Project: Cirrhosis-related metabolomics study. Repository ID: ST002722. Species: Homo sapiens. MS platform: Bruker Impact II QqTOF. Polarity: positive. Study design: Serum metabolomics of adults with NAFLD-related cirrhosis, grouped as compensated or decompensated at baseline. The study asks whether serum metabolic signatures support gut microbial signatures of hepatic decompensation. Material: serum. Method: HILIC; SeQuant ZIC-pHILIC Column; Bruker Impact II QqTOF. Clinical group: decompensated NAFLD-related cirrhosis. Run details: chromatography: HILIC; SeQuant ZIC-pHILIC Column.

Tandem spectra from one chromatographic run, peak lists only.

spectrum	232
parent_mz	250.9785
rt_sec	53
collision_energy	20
mass	Rel. Int.
196.9662	591
223.9763	1000
241.9875	977

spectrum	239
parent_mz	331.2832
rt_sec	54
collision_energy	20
mass	Rel. Int.
91.0540	1000
149.0225	254

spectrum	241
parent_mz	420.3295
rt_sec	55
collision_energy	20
mass	Rel. Int.
171.1381	1000

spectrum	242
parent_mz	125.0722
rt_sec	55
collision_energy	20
mass	Rel. Int.
125.0712	1000

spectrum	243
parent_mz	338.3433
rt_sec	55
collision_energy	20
mass	Rel. Int.
90.0557	654
338.3406	1000

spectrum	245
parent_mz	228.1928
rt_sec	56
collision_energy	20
mass	Rel. Int.
67.0544	921
81.0695	887
95.0847	1000
109.1021	875

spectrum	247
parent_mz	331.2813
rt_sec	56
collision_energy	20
mass	Rel. Int.
91.0543	1000

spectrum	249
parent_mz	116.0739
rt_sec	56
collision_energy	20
mass	Rel. Int.
70.0648	394
72.0807	1000
114.0667	242

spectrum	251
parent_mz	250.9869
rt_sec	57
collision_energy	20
mass	Rel. Int.
196.9648	940
223.9763	962
241.9861	1000
250.9887	626

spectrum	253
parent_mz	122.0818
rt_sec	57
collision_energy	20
mass	Rel. Int.
122.0967	1000

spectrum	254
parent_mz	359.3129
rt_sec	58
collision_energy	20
mass	Rel. Int.
163.0744	1000

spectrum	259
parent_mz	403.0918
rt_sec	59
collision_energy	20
mass	Rel. Int.
403.0931	1000

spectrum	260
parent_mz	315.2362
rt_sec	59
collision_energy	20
mass	Rel. Int.
91.0544	1000
149.0242	375

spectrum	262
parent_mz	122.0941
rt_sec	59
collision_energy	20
mass	Rel. Int.
122.0968	1000

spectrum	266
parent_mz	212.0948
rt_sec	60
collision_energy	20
mass	Rel. Int.
212.0964	1000

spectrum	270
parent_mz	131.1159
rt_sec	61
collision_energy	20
mass	Rel. Int.
86.0961	1000
89.0714	263

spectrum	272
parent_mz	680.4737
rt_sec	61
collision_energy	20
mass	Rel. Int.
607.3923	220
663.4515	1000
664.4553	561

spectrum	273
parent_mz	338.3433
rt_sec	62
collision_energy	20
mass	Rel. Int.
90.0551	1000
338.3424	959

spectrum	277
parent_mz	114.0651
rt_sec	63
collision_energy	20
mass	Rel. Int.
70.0658	394
114.0664	1000

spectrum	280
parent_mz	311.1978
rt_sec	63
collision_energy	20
mass	Rel. Int.
91.0536	1000
149.0234	248
311.2003	462

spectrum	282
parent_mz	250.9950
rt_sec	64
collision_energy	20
mass	Rel. Int.
196.9661	680
223.9766	1000
241.9876	829

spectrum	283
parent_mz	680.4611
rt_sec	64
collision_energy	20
mass	Rel. Int.
607.3904	182
608.3966	103
663.4534	1000
664.4566	450
665.4662	121

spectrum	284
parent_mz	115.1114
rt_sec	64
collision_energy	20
mass	Rel. Int.
70.0649	1000
72.0808	761

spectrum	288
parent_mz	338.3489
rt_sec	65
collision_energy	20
mass	Rel. Int.
90.0552	1000

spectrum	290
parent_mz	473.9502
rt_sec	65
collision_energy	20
mass	Rel. Int.
473.9566	1000

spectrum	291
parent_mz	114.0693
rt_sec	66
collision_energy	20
mass	Rel. Int.
70.0650	980
114.0667	1000

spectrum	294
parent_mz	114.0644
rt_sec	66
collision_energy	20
mass	Rel. Int.
70.0649	709
114.0661	1000

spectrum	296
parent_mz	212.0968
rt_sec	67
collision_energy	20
mass	Rel. Int.
212.0938	1000

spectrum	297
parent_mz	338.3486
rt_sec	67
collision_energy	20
mass	Rel. Int.
90.0549	1000

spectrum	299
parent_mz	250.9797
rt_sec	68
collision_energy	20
mass	Rel. Int.
196.9651	378
223.9769	887
241.9861	1000
